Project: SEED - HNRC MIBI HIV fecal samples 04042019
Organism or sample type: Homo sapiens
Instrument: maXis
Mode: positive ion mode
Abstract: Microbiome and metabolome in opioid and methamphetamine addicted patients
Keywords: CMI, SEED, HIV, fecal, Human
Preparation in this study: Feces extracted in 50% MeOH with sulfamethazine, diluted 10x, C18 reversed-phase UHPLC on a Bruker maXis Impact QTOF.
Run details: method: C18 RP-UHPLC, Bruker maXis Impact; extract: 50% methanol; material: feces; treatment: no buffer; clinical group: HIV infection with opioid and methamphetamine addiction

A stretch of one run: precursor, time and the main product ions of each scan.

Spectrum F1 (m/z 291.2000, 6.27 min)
285.1958, 0.06; 284.1956, 0.73; 282.1808, 0.08; 267.1868, 0.09; 266.1834, 1.00; 264.1678, 0.08; 261.1796, 0.05; 259.1619, 0.16; 243.1683, 0.05; 241.1506, 0.31; 225.1593, 0.07; 223.1400, 0.24; 166.0559, 0.05; 146.0156, 0.09; 142.9910, 0.05; 128.0047, 0.13; 112.0376, 0.11; 109.9929, 0.07

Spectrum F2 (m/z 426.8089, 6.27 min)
399.2219, 0.09; 346.1931, 0.08; 329.1873, 0.13; 328.1839, 0.78; 311.1765, 0.15; 310.1735, 1.00; 303.2080, 0.06; 302.2062, 0.36; 285.1971, 0.13; 284.1944, 0.93; 272.2270, 0.12; 267.1868, 0.13; 266.1839, 0.89; 259.1609, 0.09; 241.1515, 0.18; 225.1568, 0.07; 223.1405, 0.18; 90.0567, 0.41

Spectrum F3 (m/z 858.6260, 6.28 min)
758.4818, 0.03; 317.1942, 0.17; 316.1910, 1.00

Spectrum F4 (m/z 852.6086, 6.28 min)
759.4879, 0.03; 758.4828, 0.15; 757.4792, 0.40; 752.5209, 0.03; 583.3951, 0.06; 582.3945, 0.30; 581.3909, 0.92; 537.4017, 0.06; 511.4212, 0.03; 493.4110, 0.03; 399.2225, 0.09; 329.1894, 0.03; 328.1846, 0.18; 316.1912, 1.00; 311.1777, 0.03; 310.1739, 0.16; 272.2265, 0.04; 254.2159, 0.02

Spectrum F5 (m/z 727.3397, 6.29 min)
727.3391, 1.00; 628.4078, 0.01; 627.4057, 0.02; 626.4044, 0.02; 625.3966, 0.01; 607.3893, 0.01; 314.2811, 0.02; 313.2786, 0.08; 278.2252, 0.01; 277.2224, 0.01; 233.1962, 0.01; 177.1154, 0.01; 133.0882, 0.01

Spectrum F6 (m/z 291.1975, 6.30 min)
285.1957, 0.19; 284.1922, 0.90; 267.1880, 0.21; 266.1800, 1.00; 264.1643, 0.12; 259.1621, 0.22; 243.1674, 0.08; 241.1531, 0.17; 239.1334, 0.08; 235.0634, 0.09; 223.1387, 0.33; 217.0515, 0.08; 146.0144, 0.10; 142.9912, 0.07; 128.0026, 0.08; 112.0384, 0.14; 109.9920, 0.09; 81.9970, 0.11

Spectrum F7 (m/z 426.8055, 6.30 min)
399.2151, 0.09; 346.1898, 0.09; 329.1825, 0.19; 328.1815, 0.79; 311.1752, 0.16; 310.1706, 1.00; 302.2040, 0.42; 285.1962, 0.14; 284.1922, 0.83; 272.2219, 0.15; 267.1815, 0.11; 266.1809, 0.82; 259.1602, 0.08; 241.1477, 0.16; 225.1537, 0.10; 223.1391, 0.19; 183.1761, 0.05; 90.0558, 0.48

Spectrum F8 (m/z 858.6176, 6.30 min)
758.4755, 0.05; 317.1908, 0.16; 316.1879, 1.00

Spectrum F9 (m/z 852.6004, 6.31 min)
779.4531, 0.03; 759.4781, 0.08; 758.4766, 0.37; 757.4733, 1.00; 753.5201, 0.02; 752.5190, 0.06; 583.3902, 0.04; 582.3909, 0.19; 581.3856, 0.61; 537.3986, 0.05; 493.4070, 0.03; 399.2180, 0.06; 329.1875, 0.03; 328.1822, 0.15; 316.1884, 0.36; 310.1718, 0.11; 272.2233, 0.03; 254.2139, 0.03

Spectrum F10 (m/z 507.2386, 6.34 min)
507.2386, 0.87; 491.2961, 0.08; 457.2689, 0.15; 456.7711, 0.69; 456.2718, 1.00; 448.1306, 0.05; 344.0487, 0.09; 337.2751, 0.06; 316.1835, 0.09; 276.1968, 0.06

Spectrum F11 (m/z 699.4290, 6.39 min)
699.4286, 1.00; 133.0880, 0.01

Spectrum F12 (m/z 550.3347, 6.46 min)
550.3356, 1.00; 535.3246, 0.03; 128.9582, 0.03; 89.0600, 0.02

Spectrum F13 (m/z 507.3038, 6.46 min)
507.2972, 1.00; 195.0042, 0.11

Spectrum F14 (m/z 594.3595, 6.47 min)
594.3622, 1.00; 579.3484, 0.05

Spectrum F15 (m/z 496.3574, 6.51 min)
496.3567, 0.10; 494.3346, 0.18; 493.3297, 0.41; 478.3453, 0.06; 451.2476, 0.07; 407.2209, 0.05; 363.1902, 0.04; 313.2853, 0.04; 233.2001, 0.08; 185.0837, 0.06; 184.0808, 1.00; 165.0977, 0.04; 147.0857, 0.05; 133.0921, 0.06; 125.0047, 0.12; 121.0694, 0.07; 104.1117, 0.28; 86.1000, 0.06

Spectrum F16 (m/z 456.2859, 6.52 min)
456.2854, 1.00; 454.2791, 0.05; 453.7812, 0.06; 453.2783, 0.08; 451.2475, 0.04; 407.2220, 0.02; 375.2108, 0.03; 287.1574, 0.02; 277.2277, 0.02; 243.1321, 0.03; 233.2020, 0.04; 233.0777, 0.02; 177.1183, 0.03; 150.0729, 0.02; 144.0822, 0.02; 133.0928, 0.04; 121.0707, 0.07; 89.0638, 0.03

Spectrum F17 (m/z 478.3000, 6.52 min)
478.2996, 1.00; 476.2918, 0.03; 475.7935, 0.07; 475.2912, 0.08; 451.2474, 0.03; 407.2187, 0.04; 363.1920, 0.02; 339.3018, 0.06; 243.1298, 0.02; 234.2033, 0.01; 233.2007, 0.06; 199.1021, 0.02; 177.1201, 0.03; 165.0979, 0.03; 147.0867, 0.02; 133.0913, 0.06; 121.0702, 0.06; 89.0640, 0.04

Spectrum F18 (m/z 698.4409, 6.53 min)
698.4384, 1.00; 695.9344, 0.02; 695.4254, 0.02; 495.2746, 0.02; 451.2465, 0.03; 407.2195, 0.02; 363.1933, 0.01; 277.2274, 0.04; 233.1985, 0.05; 188.1104, 0.01; 177.1205, 0.03; 166.0970, 0.02; 165.0973, 0.02; 147.0868, 0.01; 144.0829, 0.02; 133.0919, 0.06; 121.0696, 0.02; 89.0641, 0.03

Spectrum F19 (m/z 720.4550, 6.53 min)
720.4524, 1.00; 718.4711, 0.02; 717.9506, 0.04; 717.4553, 0.03; 495.2755, 0.02; 451.2463, 0.03; 407.2183, 0.03; 363.1910, 0.02; 277.2279, 0.04; 233.2002, 0.05; 177.1199, 0.05; 166.0974, 0.03; 165.0980, 0.02; 147.0864, 0.02; 144.0820, 0.02; 133.0919, 0.08; 121.0701, 0.03; 89.0639, 0.06

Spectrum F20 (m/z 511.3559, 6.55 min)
495.2930, 0.18; 452.2679, 0.11; 451.2648, 0.37; 407.2341, 0.35; 363.2065, 0.17; 277.2371, 0.54; 233.2084, 0.98; 209.1337, 0.11; 177.1274, 0.28; 165.1043, 0.45; 149.1080, 0.15; 147.0927, 0.28; 133.0966, 0.78; 121.0748, 1.00; 102.0764, 0.12; 93.0770, 0.11; 89.0674, 0.58; 87.0513, 0.12

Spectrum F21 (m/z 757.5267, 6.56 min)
757.5272, 1.00; 409.2659, 0.01

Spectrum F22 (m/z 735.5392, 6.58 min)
321.2656, 0.11; 278.2401, 0.21; 277.2366, 1.00; 259.2246, 0.12; 234.2109, 0.15; 233.2074, 0.81; 209.1329, 0.09; 191.1211, 0.08; 177.1256, 0.35; 175.1099, 0.09; 165.1037, 0.25; 149.1073, 0.10; 147.0917, 0.22; 133.0961, 0.86; 131.0803, 0.10; 121.0741, 0.21; 89.0669, 0.45; 87.0511, 0.09

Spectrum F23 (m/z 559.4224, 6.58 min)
447.2903, 0.05; 278.2401, 0.17; 277.2365, 0.80; 259.2246, 0.05; 234.2108, 0.19; 233.2074, 1.00; 209.1328, 0.11; 177.1263, 0.17; 166.1072, 0.05; 165.1035, 0.40; 163.1242, 0.06; 149.1076, 0.11; 147.0917, 0.28; 135.0911, 0.05; 133.0961, 0.57; 122.0778, 0.04; 121.0742, 0.46; 89.0668, 0.41

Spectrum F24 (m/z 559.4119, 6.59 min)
321.2595, 0.05; 278.2349, 0.17; 277.2312, 0.80; 259.2195, 0.05; 234.2064, 0.18; 233.2029, 1.00; 209.1288, 0.11; 177.1231, 0.18; 166.1036, 0.05; 165.1003, 0.38; 163.1211, 0.06; 149.1046, 0.11; 147.0889, 0.28; 135.0887, 0.05; 134.0973, 0.04; 133.0935, 0.57; 121.0718, 0.47; 89.0651, 0.41

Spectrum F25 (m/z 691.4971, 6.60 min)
321.2592, 0.10; 278.2347, 0.21; 277.2311, 1.00; 259.2197, 0.11; 234.2063, 0.17; 233.2029, 0.92; 209.1289, 0.09; 191.1173, 0.07; 177.1223, 0.32; 175.1068, 0.07; 165.1004, 0.28; 149.1045, 0.11; 147.0888, 0.24; 133.0935, 0.83; 131.0777, 0.07; 121.0717, 0.26; 89.0651, 0.44; 87.0493, 0.09

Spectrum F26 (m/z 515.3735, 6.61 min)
403.2449, 0.06; 278.2294, 0.14; 277.2257, 0.66; 234.2019, 0.20; 233.1983, 1.00; 209.1246, 0.12; 177.1201, 0.13; 166.1006, 0.05; 165.0970, 0.44; 163.1178, 0.06; 149.1017, 0.10; 147.0860, 0.31; 135.0856, 0.06; 133.0911, 0.46; 122.0726, 0.06; 121.0694, 0.64; 93.0736, 0.05; 89.0634, 0.40

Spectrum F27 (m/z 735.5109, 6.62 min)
321.2535, 0.11; 278.2293, 0.22; 277.2259, 1.00; 259.2150, 0.13; 234.2021, 0.16; 233.1986, 0.85; 209.1246, 0.09; 191.1138, 0.08; 177.1190, 0.37; 175.1036, 0.10; 165.0973, 0.26; 149.1015, 0.11; 147.0860, 0.24; 133.0910, 0.92; 131.0755, 0.10; 121.0696, 0.22; 89.0634, 0.49; 87.0477, 0.10

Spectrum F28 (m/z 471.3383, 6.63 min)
359.2113, 0.10; 278.2245, 0.10; 277.2207, 0.47; 234.1976, 0.18; 233.1943, 0.98; 209.1208, 0.12; 177.1210, 0.08; 165.0943, 0.52; 150.0709, 0.07; 149.0990, 0.11; 147.0834, 0.35; 135.0833, 0.07; 133.0887, 0.39; 122.0708, 0.09; 121.0674, 1.00; 119.0877, 0.06; 93.0722, 0.09; 89.0618, 0.43

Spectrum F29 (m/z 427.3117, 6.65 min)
315.1852, 0.12; 278.2241, 0.07; 277.2206, 0.23; 234.1976, 0.11; 233.1941, 0.53; 209.1207, 0.10; 177.1306, 0.06; 166.0972, 0.06; 165.0940, 0.44; 150.0711, 0.06; 149.0994, 0.08; 147.0836, 0.22; 133.0889, 0.23; 122.0710, 0.11; 121.0675, 1.00; 93.0721, 0.09; 91.0562, 0.08; 89.0619, 0.29

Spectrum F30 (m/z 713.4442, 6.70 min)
713.4440, 1.00

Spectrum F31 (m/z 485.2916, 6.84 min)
485.2918, 1.00; 482.7856, 0.13; 462.3018, 0.06; 451.2245, 0.07; 421.2703, 0.12; 277.2177, 0.10; 233.1875, 0.06; 221.1464, 0.06; 209.1166, 0.05; 165.0904, 0.12; 133.0867, 0.08; 121.0616, 0.08

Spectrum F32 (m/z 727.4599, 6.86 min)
727.4590, 1.00; 725.4414, 0.03

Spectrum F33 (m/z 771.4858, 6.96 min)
771.4863, 1.00; 771.3529, 0.01; 770.4122, 0.04

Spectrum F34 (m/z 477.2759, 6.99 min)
477.2758, 1.00; 474.7679, 0.06; 419.2752, 0.03; 407.2084, 0.03; 345.2408, 0.03; 315.1814, 0.03; 271.1523, 0.02; 165.0932, 0.03; 88.0487, 0.03; 87.0446, 0.05

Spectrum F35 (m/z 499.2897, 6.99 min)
499.2884, 1.00; 485.3512, 0.04; 359.2090, 0.04; 291.2341, 0.08; 247.2116, 0.03; 233.1953, 0.03; 209.1192, 0.04; 165.0944, 0.09; 163.1111, 0.04; 147.0823, 0.04; 133.0863, 0.04; 121.0649, 0.07; 89.0603, 0.05; 87.0438, 0.05

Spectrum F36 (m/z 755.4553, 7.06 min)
755.4555, 1.00; 752.5056, 0.01

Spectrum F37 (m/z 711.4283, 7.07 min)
711.4288, 1.00; 708.4777, 0.01

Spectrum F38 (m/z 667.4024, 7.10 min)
667.4030, 1.00

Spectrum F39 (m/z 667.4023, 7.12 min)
667.4029, 1.00; 664.4572, 0.01

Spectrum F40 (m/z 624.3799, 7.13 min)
624.3802, 0.68; 622.0287, 1.00; 558.0165, 0.04; 540.0070, 0.11; 477.9889, 0.04; 475.9953, 0.02; 455.9872, 0.02; 393.9710, 0.03

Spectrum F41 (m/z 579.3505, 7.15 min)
579.3505, 1.00

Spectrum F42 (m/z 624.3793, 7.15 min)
624.3801, 0.33; 622.0287, 1.00; 558.0180, 0.03; 540.0069, 0.11; 477.9913, 0.04; 475.9962, 0.02; 393.9723, 0.02

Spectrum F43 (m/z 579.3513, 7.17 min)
579.3509, 1.00

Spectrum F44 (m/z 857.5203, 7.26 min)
857.5219, 1.00; 854.5653, 0.01; 853.5761, 0.01; 101.0614, 0.01

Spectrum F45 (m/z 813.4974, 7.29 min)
813.4955, 1.00; 810.5505, 0.01; 233.1917, 0.01; 101.0609, 0.01

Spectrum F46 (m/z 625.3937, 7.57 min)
625.3911, 0.09; 623.0316, 0.25; 622.0295, 1.00; 558.0198, 0.04; 541.0118, 0.03; 540.0073, 0.12; 477.9899, 0.04; 475.9952, 0.03; 455.9857, 0.02; 393.9699, 0.03

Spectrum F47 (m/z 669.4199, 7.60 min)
669.4194, 1.00; 667.4338, 0.03; 277.2153, 0.04; 115.0771, 0.14

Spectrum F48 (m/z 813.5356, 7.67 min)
813.5336, 1.00; 811.5800, 0.01; 810.5673, 0.02; 184.0729, 0.01; 133.0857, 0.01; 89.0616, 0.01

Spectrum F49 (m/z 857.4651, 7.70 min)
857.4666, 1.00; 204.0741, 0.02; 136.0465, 0.02; 135.0447, 0.05

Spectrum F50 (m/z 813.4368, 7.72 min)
813.4402, 1.00; 811.5345, 0.01; 810.5042, 0.01; 277.2190, 0.01; 264.2792, 0.01; 233.0845, 0.01; 204.0781, 0.01; 203.0791, 0.01; 136.0493, 0.01; 135.0458, 0.04; 80.0555, 0.01

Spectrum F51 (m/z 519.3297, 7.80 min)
519.3316, 1.00; 461.3318, 0.02; 363.1697, 0.02; 251.0496, 0.02

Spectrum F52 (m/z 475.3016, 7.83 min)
475.3054, 1.00; 419.2414, 0.02; 364.1768, 0.07; 363.1742, 0.24; 308.1134, 0.06; 307.1121, 0.29; 252.0522, 0.02; 251.0487, 0.22

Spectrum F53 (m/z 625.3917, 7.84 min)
625.3941, 0.07; 623.0320, 0.25; 622.0303, 1.00; 558.0163, 0.04; 541.0092, 0.02; 540.0070, 0.11; 477.9916, 0.04; 475.9958, 0.03; 415.9748, 0.02; 413.9815, 0.02; 393.9712, 0.03

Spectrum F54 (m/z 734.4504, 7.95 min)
734.4498, 1.00; 403.2853, 0.02; 379.2788, 0.02; 375.2273, 0.03; 354.0783, 0.02; 308.0932, 0.02; 177.1127, 0.02; 133.0872, 0.05

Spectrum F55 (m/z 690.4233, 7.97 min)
690.4246, 1.00; 687.4155, 0.02; 613.3426, 0.01; 553.5370, 0.02; 552.5302, 0.02; 519.2612, 0.01; 177.1143, 0.02; 133.0871, 0.03; 89.0603, 0.03

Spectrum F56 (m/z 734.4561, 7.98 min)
734.4501, 0.14; 701.3972, 0.03; 691.4257, 0.03; 309.0936, 0.10; 308.0918, 1.00; 291.0592, 0.03; 245.0593, 0.03; 233.0598, 0.16; 181.0452, 0.03; 180.0536, 0.06; 179.0489, 0.48; 166.0954, 0.05; 165.0915, 0.35; 162.0228, 0.15; 130.0511, 0.03

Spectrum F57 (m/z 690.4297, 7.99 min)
690.4321, 1.00; 552.5419, 0.02; 403.2876, 0.02; 233.1903, 0.01; 133.0921, 0.02; 89.0637, 0.03

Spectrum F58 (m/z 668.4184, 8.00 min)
668.4165, 1.00; 665.4123, 0.01; 555.3376, 0.01; 525.2985, 0.01; 188.1072, 0.02; 133.0881, 0.02; 89.0644, 0.01

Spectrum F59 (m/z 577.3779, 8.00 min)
577.3771, 1.00; 519.2563, 0.06; 368.3571, 0.07; 190.0672, 0.03; 164.0104, 0.04; 133.0891, 0.04

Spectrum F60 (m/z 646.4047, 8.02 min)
646.4028, 1.00; 644.3173, 0.01; 166.0934, 0.01; 133.0898, 0.03; 89.0611, 0.02

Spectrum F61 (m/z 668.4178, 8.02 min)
668.4171, 1.00; 554.3270, 0.04

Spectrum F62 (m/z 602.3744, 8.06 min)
602.3702, 1.00; 133.0870, 0.02; 89.0625, 0.02

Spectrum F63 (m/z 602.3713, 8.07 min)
602.3714, 1.00; 485.3566, 0.01; 233.1921, 0.01; 89.0617, 0.02

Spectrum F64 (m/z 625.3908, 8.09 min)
625.3919, 0.07; 623.0323, 0.26; 622.0292, 1.00; 558.0186, 0.03; 541.0095, 0.02; 540.0059, 0.12; 477.9904, 0.04; 475.9930, 0.03; 455.9871, 0.03; 415.9720, 0.02; 393.9712, 0.03; 331.9556, 0.02

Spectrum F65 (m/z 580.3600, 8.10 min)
580.3600, 1.00; 368.3470, 0.02

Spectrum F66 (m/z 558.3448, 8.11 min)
558.3462, 1.00; 155.0710, 0.03

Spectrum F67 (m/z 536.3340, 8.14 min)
536.3345, 1.00; 282.2795, 0.05; 171.0633, 0.05

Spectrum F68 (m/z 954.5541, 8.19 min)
954.5555, 1.00; 929.5652, 0.04; 928.5538, 0.04; 927.5549, 0.23; 926.5487, 0.44; 911.5347, 0.03; 900.5472, 0.06; 899.5449, 0.19; 898.5427, 0.33; 897.5391, 0.45; 720.4734, 0.03; 537.3454, 0.06; 516.2754, 0.04; 473.2597, 0.03; 419.2244, 0.04; 418.2286, 0.04; 236.0999, 0.03; 235.0963, 0.03

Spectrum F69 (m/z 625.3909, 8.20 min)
625.3940, 0.07; 623.0320, 0.23; 622.0295, 1.00; 558.0200, 0.05; 541.0106, 0.03; 540.0071, 0.13; 477.9902, 0.05; 475.9928, 0.03; 455.9900, 0.02; 413.9790, 0.02; 393.9725, 0.03

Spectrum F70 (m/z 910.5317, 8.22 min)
910.5294, 1.00; 884.5269, 0.11; 883.5255, 0.29; 882.5247, 0.50; 868.5133, 0.04; 867.5192, 0.06; 856.5283, 0.04; 855.5156, 0.13; 854.5151, 0.54; 853.5078, 0.45; 604.3182, 0.04; 493.3112, 0.13; 475.3018, 0.05; 415.2163, 0.04; 306.1737, 0.04; 207.0960, 0.04; 177.1178, 0.04; 144.0778, 0.05

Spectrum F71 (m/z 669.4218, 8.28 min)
669.4197, 1.00; 667.4052, 0.05

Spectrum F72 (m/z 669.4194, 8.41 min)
669.4200, 1.00; 327.2303, 0.04; 185.8902, 0.04

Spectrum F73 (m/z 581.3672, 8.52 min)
581.3666, 1.00

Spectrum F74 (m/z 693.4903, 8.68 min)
693.4924, 1.00; 689.9286, 0.04; 339.2934, 0.04; 277.2142, 0.05; 268.2757, 0.09; 261.2278, 0.05; 227.2591, 0.04; 226.2542, 0.13
